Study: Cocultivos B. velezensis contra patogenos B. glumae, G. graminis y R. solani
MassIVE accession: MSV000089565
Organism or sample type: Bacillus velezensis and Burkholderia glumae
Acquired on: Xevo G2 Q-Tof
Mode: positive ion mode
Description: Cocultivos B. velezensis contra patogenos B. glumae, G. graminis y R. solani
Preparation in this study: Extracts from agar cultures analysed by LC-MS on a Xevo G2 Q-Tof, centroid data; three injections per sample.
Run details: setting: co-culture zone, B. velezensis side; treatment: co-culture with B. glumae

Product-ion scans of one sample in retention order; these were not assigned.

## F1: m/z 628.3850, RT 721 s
{"peakList": [[134.063,28.6],[136.043,55.6],[248.168,5.1],[404.130,100.0],[405.132,21.3],[516.256,57.5],[517.260,16.4],[628.382,49.1]]}

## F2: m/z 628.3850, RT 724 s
{"peakList": [[134.064,28.5],[136.043,55.0],[248.169,4.3],[404.130,100.0],[405.133,19.5],[516.256,56.2],[517.259,17.8],[628.383,44.1]]}

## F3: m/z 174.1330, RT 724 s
{"peakList": [[91.057,34.2],[115.057,14.3],[117.061,43.6],[118.067,21.8],[130.069,52.0],[132.084,16.8],[143.077,21.9],[144.083,100.0],[145.089,18.5],[158.100,41.0]]}

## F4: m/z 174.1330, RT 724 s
{"peakList": [[91.057,38.4],[115.057,18.0],[117.060,50.2],[118.068,22.6],[130.068,53.0],[131.074,17.3],[143.077,29.6],[144.084,100.0],[145.090,15.7],[158.099,37.7]]}

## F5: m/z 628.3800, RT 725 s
{"peakList": [[134.063,31.1],[136.043,56.7],[248.168,4.4],[404.129,100.0],[405.132,23.1],[516.256,60.9],[517.259,19.8],[628.382,48.8]]}

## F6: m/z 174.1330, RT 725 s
{"peakList": [[91.057,32.1],[115.057,14.0],[117.060,44.2],[118.068,14.6],[130.069,52.2],[132.084,14.6],[143.076,20.4],[144.084,100.0],[145.088,19.7],[158.100,37.7]]}

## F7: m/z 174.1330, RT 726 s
{"peakList": [[91.057,25.7],[115.057,15.2],[117.061,40.1],[118.069,18.4],[130.068,55.2],[132.083,16.6],[143.076,20.9],[144.084,100.0],[145.090,16.1],[158.100,46.8]]}

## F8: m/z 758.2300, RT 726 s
{"peakList": [[147.069,32.8],[149.048,23.1],[207.036,15.3],[221.089,28.0],[267.003,10.4],[281.056,100.0],[282.057,18.1],[326.972,23.4],[341.023,46.8],[342.023,10.5]]}

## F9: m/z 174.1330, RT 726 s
{"peakList": [[91.058,33.7],[115.057,13.5],[117.061,44.3],[118.068,19.4],[130.069,45.3],[132.084,16.3],[143.077,22.2],[144.084,100.0],[145.090,14.4],[158.100,46.5]]}

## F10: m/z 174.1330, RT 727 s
{"peakList": [[77.042,13.5],[91.057,37.2],[115.057,18.4],[117.060,38.7],[118.067,18.9],[130.068,51.1],[132.084,16.2],[143.077,16.1],[144.084,100.0],[158.100,37.8]]}

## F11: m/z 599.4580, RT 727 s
{"peakList": [[167.998,10.2],[168.998,1.1],[198.131,1.3],[199.139,7.3],[200.142,0.8],[214.163,19.3],[215.164,1.6],[387.283,0.8],[584.410,1.0],[599.456,100.0]]}

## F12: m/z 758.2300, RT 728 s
{"peakList": [[147.069,35.9],[149.049,21.6],[207.037,16.5],[221.089,33.1],[267.004,11.7],[281.056,100.0],[282.057,21.0],[326.972,25.2],[341.023,50.3],[342.023,10.4]]}

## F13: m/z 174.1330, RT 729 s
{"peakList": [[91.057,35.1],[106.068,14.5],[115.057,18.2],[117.061,31.2],[118.067,19.8],[130.068,47.3],[132.081,13.3],[143.075,17.6],[144.083,100.0],[158.100,44.4]]}

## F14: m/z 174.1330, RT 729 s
{"peakList": [[91.058,39.3],[115.058,19.2],[117.060,45.5],[118.067,28.2],[130.069,64.4],[131.074,17.4],[132.083,20.1],[143.078,18.3],[144.084,100.0],[158.101,48.1]]}

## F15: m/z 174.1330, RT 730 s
{"peakList": [[91.057,40.6],[115.056,20.6],[117.061,45.3],[118.068,35.7],[130.069,53.2],[132.083,28.7],[143.076,32.4],[144.084,100.0],[145.090,19.9],[158.100,50.0]]}

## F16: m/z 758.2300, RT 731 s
{"peakList": [[147.069,34.9],[149.049,21.3],[207.036,16.5],[221.088,32.3],[267.004,11.5],[281.056,100.0],[282.057,19.2],[326.972,26.0],[341.024,52.6],[342.024,11.8]]}

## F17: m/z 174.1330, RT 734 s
{"peakList": [[91.057,30.4],[115.057,15.8],[117.061,43.7],[118.068,18.9],[130.068,55.0],[132.083,20.6],[143.077,19.9],[144.084,100.0],[145.089,18.2],[158.100,39.5]]}

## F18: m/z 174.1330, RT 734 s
{"peakList": [[91.057,32.3],[115.057,17.7],[117.061,40.6],[118.067,21.5],[130.068,51.7],[132.083,16.3],[143.076,23.8],[144.084,100.0],[145.090,14.2],[158.100,43.8]]}

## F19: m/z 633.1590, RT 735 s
{"peakList": [[81.075,0.6],[174.129,0.7],[200.062,0.7],[352.327,2.8],[353.332,0.6],[469.225,0.7],[487.306,1.8],[589.519,0.8],[598.395,0.8],[633.158,100.0]]}

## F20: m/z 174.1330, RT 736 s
{"peakList": [[91.057,35.3],[115.057,16.5],[117.061,46.7],[118.067,22.0],[130.068,59.6],[132.084,15.3],[143.075,23.0],[144.084,100.0],[145.088,18.7],[158.100,35.6]]}

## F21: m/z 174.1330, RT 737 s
{"peakList": [[91.058,22.0],[115.057,16.2],[117.061,43.8],[118.068,18.0],[130.068,43.9],[132.085,17.5],[143.076,19.5],[144.083,100.0],[145.090,15.8],[158.100,38.2]]}

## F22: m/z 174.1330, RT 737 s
{"peakList": [[91.057,27.5],[115.057,21.1],[117.060,45.9],[118.067,19.5],[130.068,50.6],[132.084,15.0],[143.077,21.9],[144.084,100.0],[145.089,13.5],[158.100,46.4]]}

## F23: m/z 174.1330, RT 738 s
{"peakList": [[91.056,28.4],[115.057,13.4],[117.060,40.7],[118.068,18.5],[130.068,54.1],[132.084,15.5],[143.076,20.1],[144.084,100.0],[145.089,15.9],[158.099,35.6]]}

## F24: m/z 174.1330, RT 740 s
{"peakList": [[91.057,27.9],[115.057,17.3],[117.060,46.7],[118.067,17.6],[130.068,49.4],[132.083,15.7],[143.076,23.5],[144.084,100.0],[145.090,17.8],[158.100,41.4]]}

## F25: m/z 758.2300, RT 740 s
{"peakList": [[147.069,32.2],[149.048,21.6],[207.036,15.2],[221.088,27.8],[267.004,10.5],[281.055,100.0],[282.056,19.2],[326.971,23.9],[341.023,48.0],[342.024,9.8]]}

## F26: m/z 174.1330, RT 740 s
{"peakList": [[91.057,31.9],[115.056,18.9],[117.061,42.4],[118.066,21.2],[130.068,59.0],[131.074,12.8],[132.084,17.1],[143.076,25.7],[144.084,100.0],[158.100,40.8]]}

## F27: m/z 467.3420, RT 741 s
{"peakList": [[283.194,0.8],[323.224,18.8],[324.229,3.3],[467.341,100.0]]}

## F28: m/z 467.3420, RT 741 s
{"peakList": [[323.224,22.4],[324.226,2.4],[467.340,100.0]]}

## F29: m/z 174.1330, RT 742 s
{"peakList": [[91.058,27.5],[115.057,19.6],[117.061,48.6],[118.067,18.6],[130.068,54.4],[132.083,21.5],[143.077,19.2],[144.084,100.0],[145.089,14.5],[158.099,39.2]]}

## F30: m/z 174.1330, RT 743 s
{"peakList": [[91.057,29.2],[115.056,20.7],[117.060,48.3],[118.067,19.6],[130.069,50.9],[132.084,21.5],[143.077,29.4],[144.083,100.0],[145.090,15.7],[158.099,36.9]]}
